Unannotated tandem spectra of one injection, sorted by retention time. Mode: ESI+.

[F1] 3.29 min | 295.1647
BIG PEAKS (50-100%) | 295.163
MID-SIZE PEAKS (10-50%) | 93.070, 95.085, 99.045, 101.868, 110.071, 114.106, 121.039, 121.070, 121.096, 141.094, 153.086, 156.134, 159.121, 160.995, 173.132, 175.109, 181.081, 195.112, 195.857, 215.112, 217.138, 220.154, 236.058, 236.101, 241.159, 242.107, 243.139, 259.138, 261.113, 263.131, 277.123, 277.159, 277.206, 277.229, 279.140

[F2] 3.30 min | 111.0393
BIG PEAKS (50-100%) | 87.004, 88.024, 97.035, 99.937, 101.027, 102.037

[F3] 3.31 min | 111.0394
BIG PEAKS (50-100%) | 79.019, 88.020
MID-SIZE PEAKS (10-50%) | 88.074, 91.915, 100.061

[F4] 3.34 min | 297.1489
BIG PEAKS (50-100%) | 122.043, 125.122, 133.065, 134.057, 183.148, 267.079, 279.139, 297.151
MID-SIZE PEAKS (10-50%) | 85.061, 105.037, 107.051, 121.039, 126.098, 139.040, 163.151, 171.069, 179.064, 182.078, 194.102, 197.150, 199.080, 202.062, 208.089, 209.096, 211.073, 212.076, 223.071, 237.028, 237.089, 243.167, 247.116, 248.876, 249.067, 257.239, 279.199, 281.065

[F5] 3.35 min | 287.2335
BIG PEAKS (50-100%) | 184.171
MID-SIZE PEAKS (10-50%) | 185.174, 287.234
SMALL PEAKS (0-10%) | 127.113, 186.174

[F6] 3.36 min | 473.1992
BIG PEAKS (50-100%) | 473.200
MID-SIZE PEAKS (10-50%) | 89.060, 155.105, 181.057, 453.188
SMALL PEAKS (0-10%) | 86.107, 115.072, 120.083, 137.054, 140.066, 151.078, 165.082, 167.070, 188.098, 209.096, 217.015, 239.123, 246.177, 252.110, 261.118, 262.106, 263.169, 265.147, 266.135, 267.161, 267.183, 293.124, 303.132, 305.143, 331.096, 339.197, 339.252, 403.144, 426.200, 454.204, 471.158

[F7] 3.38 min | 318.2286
BIG PEAKS (50-100%) | 85.063, 123.115, 145.012, 158.118, 174.096, 183.101, 186.113, 189.163, 197.108, 205.128, 207.177, 225.112, 267.086, 277.097, 282.206, 282.247, 285.166, 294.043, 300.214
MID-SIZE PEAKS (10-50%) | 76.038, 121.099, 129.050, 149.140, 159.101, 167.106, 192.105, 193.120, 204.144, 224.187, 267.047, 271.097, 272.123, 283.159, 283.209, 301.223, 305.077

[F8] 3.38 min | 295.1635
BIG PEAKS (50-100%) | 277.154, 295.164
MID-SIZE PEAKS (10-50%) | 95.058, 95.089, 105.008, 113.061, 119.090, 121.039, 125.062, 125.095, 165.051, 167.109, 171.141, 179.005, 181.052, 183.063, 198.016, 205.046, 211.136, 221.102, 228.818, 229.152, 236.110, 237.141, 241.143, 243.083, 243.167, 249.083, 255.032, 261.119, 278.160, 279.137, 279.157, 279.168, 283.082, 285.059

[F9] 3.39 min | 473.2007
BIG PEAKS (50-100%) | 233.075, 473.202
MID-SIZE PEAKS (10-50%) | 91.054, 114.106, 125.142, 126.057, 133.058, 133.090, 148.056, 165.092, 189.051, 211.074, 212.108, 224.097, 231.139, 235.173, 259.109, 261.111, 263.131, 267.115, 267.154, 275.135, 283.032, 290.156, 303.081, 304.186, 306.973, 321.180, 327.122, 344.191, 346.703, 347.978, 368.162, 416.123, 434.241, 470.296

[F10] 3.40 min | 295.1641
BIG PEAKS (50-100%) | 121.041, 277.155, 279.133, 295.165
MID-SIZE PEAKS (10-50%) | 95.050, 95.083, 99.045, 105.069, 109.064, 122.041, 122.100, 124.116, 133.069, 153.094, 159.114, 161.061, 163.126, 171.105, 181.084, 194.122, 209.076, 209.117, 213.181, 215.153, 221.115, 226.102, 229.071, 237.098, 237.148, 239.114, 250.182, 259.153, 261.187, 262.148, 278.156, 293.132

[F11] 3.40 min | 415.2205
BIG PEAKS (50-100%) | 233.078
MID-SIZE PEAKS (10-50%) | 111.079, 121.103, 146.111, 169.085, 169.202, 172.006, 173.058, 179.104, 191.005, 194.995, 196.132, 197.094, 205.134, 206.106, 215.040, 222.078, 230.798, 235.143, 235.924, 254.154, 287.848, 312.139, 316.194, 317.150, 320.084, 353.208, 380.109, 381.233, 397.678, 398.218, 400.208
SMALL PEAKS (0-10%) | 173.100, 219.155, 227.065, 234.132

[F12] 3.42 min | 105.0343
BIG PEAKS (50-100%) | 105.034
MID-SIZE PEAKS (10-50%) | 95.046

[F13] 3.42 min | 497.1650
BIG PEAKS (50-100%) | 151.039
MID-SIZE PEAKS (10-50%) | 121.061, 131.093, 169.048, 176.068, 184.106, 185.083, 187.085, 187.161, 198.072, 201.114, 209.085, 222.114, 225.155, 233.082, 262.110, 268.124, 271.100, 279.096, 279.139, 285.086, 297.152, 299.155, 303.098, 311.096, 315.163, 319.153, 329.099, 337.187, 343.082, 365.037, 386.218, 433.235, 453.129, 482.279, 494.262

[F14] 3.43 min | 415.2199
BIG PEAKS (50-100%) | 233.078, 289.148
MID-SIZE PEAKS (10-50%) | 115.036, 116.072, 127.082, 145.106, 153.020, 175.094, 176.074, 181.049, 188.098, 191.150, 205.086, 207.141, 232.156, 250.934, 275.102, 286.138, 293.171, 309.168, 312.160, 325.219, 327.125, 347.104, 351.067, 361.203, 363.197, 383.205, 395.201, 395.311, 396.231, 397.219, 397.257, 398.246, 406.744, 413.193

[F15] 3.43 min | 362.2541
BIG PEAKS (50-100%) | 109.068, 125.100, 147.114, 163.075, 203.106, 291.197, 325.162, 326.238
MID-SIZE PEAKS (10-50%) | 95.087, 99.085, 105.032, 127.111, 155.107, 159.079, 161.058, 167.070, 205.089, 209.154, 214.146, 227.026, 233.032, 233.105, 251.198, 254.163, 257.154, 265.144, 289.172, 295.180, 317.178, 325.194, 327.220, 329.178, 341.089, 345.247, 352.181, 360.305

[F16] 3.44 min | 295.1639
BIG PEAKS (50-100%) | 277.156, 295.166
MID-SIZE PEAKS (10-50%) | 79.051, 85.066, 91.065, 111.083, 121.046, 123.040, 130.069, 135.083, 155.068, 157.109, 160.063, 160.990, 163.111, 187.115, 194.172, 207.075, 216.140, 219.127, 233.102, 238.106, 241.150, 247.126, 247.995, 249.161, 254.147, 268.055, 275.811, 277.100, 278.153, 279.152, 280.246, 281.046, 285.062, 293.134

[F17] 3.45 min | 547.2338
BIG PEAKS (50-100%) | 547.237
MID-SIZE PEAKS (10-50%) | 83.081, 89.060, 100.047, 118.090, 133.970, 137.064, 141.100, 155.107, 169.093, 171.121, 189.163, 190.080, 192.091, 202.138, 211.096, 211.142, 267.083, 299.055, 304.123, 319.022, 320.091, 329.979, 333.165, 358.240, 371.174, 373.118, 397.166, 399.166, 414.475, 430.104, 475.128, 479.328, 526.995, 528.280, 539.820

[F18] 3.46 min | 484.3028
BIG PEAKS (50-100%) | 123.040, 140.078, 144.042, 153.020, 156.079, 159.094, 163.106, 169.135, 173.045, 173.077, 188.101, 221.146, 233.050, 235.180, 235.991, 255.080, 267.116, 276.822, 284.150, 285.016, 293.161, 301.094, 307.192, 310.700, 311.142, 321.091, 328.129, 348.190, 352.230, 421.298, 423.197, 444.148, 448.145, 463.231, 481.288, 482.295

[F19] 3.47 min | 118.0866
BIG PEAKS (50-100%) | 118.086
SMALL PEAKS (0-10%) | 118.148

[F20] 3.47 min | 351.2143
BIG PEAKS (50-100%) | 351.214
MID-SIZE PEAKS (10-50%) | 83.014, 97.069, 107.084, 109.066, 121.068, 127.111, 140.069, 165.095, 173.095, 185.073, 186.110, 196.007, 199.097, 205.126, 236.162, 240.135, 244.132, 249.152, 253.156, 275.158, 277.107, 278.320, 293.164, 309.157, 317.217, 331.219, 332.132, 333.198, 333.301
SMALL PEAKS (0-10%) | 109.031, 165.049, 192.977, 284.140, 315.179, 349.168

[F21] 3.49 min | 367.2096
BIG PEAKS (50-100%) | 365.189, 367.205
MID-SIZE PEAKS (10-50%) | 97.102, 133.097, 149.098, 157.094, 163.111, 167.106, 175.112, 178.963, 181.054, 189.157, 192.116, 210.144, 223.839, 229.119, 251.125, 251.161, 252.130, 259.029, 265.142, 267.158, 290.099, 293.137, 309.167, 315.159, 331.215, 332.208, 347.185, 349.201, 350.179, 350.236, 351.156, 357.010, 365.128, 365.166

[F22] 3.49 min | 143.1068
BIG PEAKS (50-100%) | 84.957, 97.102, 125.094, 143.104
MID-SIZE PEAKS (10-50%) | 123.988

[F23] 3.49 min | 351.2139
BIG PEAKS (50-100%) | 351.214
MID-SIZE PEAKS (10-50%) | 101.059, 103.077, 104.850, 114.091, 115.108, 147.103, 154.133, 159.114, 167.109, 187.096, 201.122, 202.079, 217.774, 222.143, 224.166, 227.098, 235.091, 239.107, 241.159, 244.104, 261.065, 277.104, 284.056, 288.196, 293.134, 293.158, 317.181, 331.118, 332.215, 333.208, 335.207, 335.302, 347.170, 349.172, 349.203

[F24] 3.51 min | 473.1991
BIG PEAKS (50-100%) | 473.199
MID-SIZE PEAKS (10-50%) | 114.093, 155.072, 215.080, 426.767, 456.482
SMALL PEAKS (0-10%) | 86.096, 96.051, 121.042, 151.105, 167.129, 173.071, 174.132, 183.120, 186.091, 207.095, 207.126, 209.119, 210.092, 244.188, 246.149, 261.113, 265.133, 275.194, 279.113, 281.142, 303.178, 379.105, 393.673, 439.251, 445.225, 455.141, 459.213, 470.266, 470.350, 471.197

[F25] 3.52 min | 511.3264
BIG PEAKS (50-100%) | 102.065, 114.091, 133.088, 188.106, 215.253, 242.191, 254.144, 372.160, 414.766, 483.913, 502.818, 509.257
MID-SIZE PEAKS (10-50%) | 89.062, 134.089, 149.062, 156.077, 162.067, 165.100, 207.141, 221.146, 233.138, 267.148, 295.689, 303.126, 305.126, 309.195, 311.181, 327.125, 348.134, 355.228, 413.224, 414.038, 449.758, 476.177, 494.796, 502.027

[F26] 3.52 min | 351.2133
BIG PEAKS (50-100%) | 351.213
MID-SIZE PEAKS (10-50%) | 85.065, 101.063, 119.083, 128.083, 150.064, 151.100, 179.104, 187.120, 189.105, 200.089, 202.110, 219.055, 219.167, 222.117, 228.157, 231.164, 235.099, 260.105, 265.095, 266.904, 271.172, 283.173, 293.171, 315.209, 317.146, 317.210, 324.219, 331.111, 332.197, 333.179, 333.198, 335.287, 336.234, 336.318, 349.156

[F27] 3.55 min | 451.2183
BIG PEAKS (50-100%) | 101.856, 132.069, 133.085, 156.072, 174.080, 199.100, 217.111, 228.145, 231.911, 234.138, 241.106, 259.179, 272.113, 285.203, 293.209, 295.122, 323.171, 341.155, 347.163, 350.408, 353.114, 359.049, 383.192, 389.194, 395.279, 409.061, 417.211, 420.225, 421.155, 433.003, 433.201, 435.239, 435.288, 438.247, 448.781, 449.252

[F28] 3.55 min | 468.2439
BIG PEAKS (50-100%) | 89.058, 133.092, 173.079, 217.108, 235.121, 433.205
MID-SIZE PEAKS (10-50%) | 111.041, 135.076, 141.073, 155.072, 167.067, 177.116, 183.093, 199.072, 215.223, 225.110, 239.270, 261.128, 261.187, 281.189, 301.184, 302.126, 307.164, 311.148, 323.170, 327.143, 338.246, 340.179, 409.218, 422.322, 425.146, 431.259, 451.201, 452.237, 453.218, 466.171

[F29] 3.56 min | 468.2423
BIG PEAKS (50-100%) | 155.072, 173.082, 217.107
MID-SIZE PEAKS (10-50%) | 84.079, 95.095, 133.088, 140.066, 165.079, 219.111, 219.176, 221.190, 235.117, 239.098, 251.099, 255.160, 261.111, 261.139, 267.151, 315.124, 323.163, 337.219, 349.177, 360.655, 390.087, 409.222, 430.256, 432.473, 433.207, 434.205, 434.226, 445.149, 450.311, 451.220, 452.220, 465.289, 466.283

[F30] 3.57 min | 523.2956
BIG PEAKS (50-100%) | 89.060, 102.056, 120.067, 177.109, 184.096, 187.104, 203.075, 219.111, 220.133, 231.136, 233.068, 239.058, 249.004, 253.086, 253.157, 277.057, 298.200, 310.192, 372.176, 391.722, 400.744, 405.734, 428.300, 456.393, 461.277, 464.261, 489.504, 502.155, 507.494, 507.992, 516.128, 521.181, 521.241
MID-SIZE PEAKS (10-50%) | 157.067, 400.239, 418.243

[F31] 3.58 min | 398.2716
BIG PEAKS (50-100%) | 112.085, 153.095, 341.019, 398.274
MID-SIZE PEAKS (10-50%) | 93.072, 97.029, 103.075, 123.042, 127.109, 133.083, 135.116, 137.096, 161.086, 163.035, 165.087, 171.061, 173.079, 173.118, 176.103, 181.053, 192.977, 195.098, 236.095, 237.070, 237.107, 249.114, 273.130, 286.171, 318.184, 325.208, 337.234, 362.110, 368.120, 374.148, 396.177, 396.240

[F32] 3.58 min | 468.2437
BIG PEAKS (50-100%) | 173.082, 217.106
MID-SIZE PEAKS (10-50%) | 111.041, 127.097, 155.075, 156.072, 174.084, 189.160, 190.055, 199.100, 211.102, 218.126, 227.128, 235.118, 238.115, 241.123, 261.132, 265.143, 266.115, 267.105, 295.142, 309.167, 311.114, 323.166, 345.153, 351.234, 372.684, 383.278, 384.201, 395.248, 406.993, 411.203, 433.208, 434.206, 451.225, 468.245

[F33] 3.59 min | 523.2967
BIG PEAKS (50-100%) | 127.118, 140.067, 151.037, 181.049, 391.219, 406.203, 521.234
MID-SIZE PEAKS (10-50%) | 127.079, 134.089, 141.091, 163.075, 164.189, 167.067, 167.116, 169.134, 170.079, 183.061, 197.122, 232.141, 237.102, 253.166, 257.113, 299.729, 301.139, 343.100, 358.115, 367.174, 421.065, 470.360, 484.687, 491.252, 493.233, 495.204, 498.487, 503.127, 520.369

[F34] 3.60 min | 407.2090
BIG PEAKS (50-100%) | 135.081, 143.108, 153.066, 157.094, 162.107, 167.067, 178.071, 179.067, 181.052, 191.103, 193.118, 200.125, 202.076, 202.147, 203.109, 222.900, 223.095, 228.160, 239.083, 243.114, 250.157, 251.130, 252.047, 260.150, 280.130, 289.141, 309.160, 336.187, 359.109, 362.247, 367.994, 371.105, 371.216, 390.197, 405.086, 405.187

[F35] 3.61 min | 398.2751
BIG PEAKS (50-100%) | 398.277
MID-SIZE PEAKS (10-50%) | 103.079, 104.079, 110.071, 127.076, 129.091, 131.068, 137.096, 147.100, 150.054, 161.104, 177.107, 181.070, 191.128, 195.137, 201.122, 207.142, 209.118, 211.067, 220.118, 221.122, 235.067, 239.126, 265.140, 284.143, 296.109, 314.186, 315.085, 357.108, 360.244, 381.220, 384.735, 389.216, 395.240, 396.209, 396.236

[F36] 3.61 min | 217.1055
BIG PEAKS (50-100%) | 217.109
MID-SIZE PEAKS (10-50%) | 81.073, 93.074, 111.887, 125.099, 127.100, 137.096, 141.091, 152.079, 155.068, 172.071, 174.085, 200.128, 200.987, 201.153

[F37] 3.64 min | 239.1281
BIG PEAKS (50-100%) | 163.078, 165.056
MID-SIZE PEAKS (10-50%) | 83.083, 105.035, 111.041, 133.090, 164.079, 166.059, 178.060, 184.076, 193.082, 199.030, 221.113, 223.092, 223.125, 239.129

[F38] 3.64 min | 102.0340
BIG PEAKS (50-100%) | 79.017, 84.962, 97.029
MID-SIZE PEAKS (10-50%) | 88.022, 102.033
SMALL PEAKS (0-10%) | 97.088

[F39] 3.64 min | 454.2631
BIG PEAKS (50-100%) | 147.078, 155.070, 161.096, 163.063, 163.111, 176.108, 195.140, 210.957, 217.106, 225.119, 226.104, 239.135, 245.133, 250.094, 261.142, 269.173, 271.090, 280.183, 281.089, 305.164, 307.189, 336.796, 347.044, 355.067, 377.188, 390.252, 395.208, 396.739, 399.204, 407.426, 417.093, 417.194, 435.260, 437.328, 451.391, 452.225

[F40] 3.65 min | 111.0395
BIG PEAKS (50-100%) | 87.005, 91.027, 97.029, 99.011
MID-SIZE PEAKS (10-50%) | 93.039, 94.051

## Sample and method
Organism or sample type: Homo sapiens
Instrument: maXis
Sample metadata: clinical group: healthy; method: C18 reverse phase, ESI positive, maXis; material: skin swab; extract: ethanol-water (1:1)
Data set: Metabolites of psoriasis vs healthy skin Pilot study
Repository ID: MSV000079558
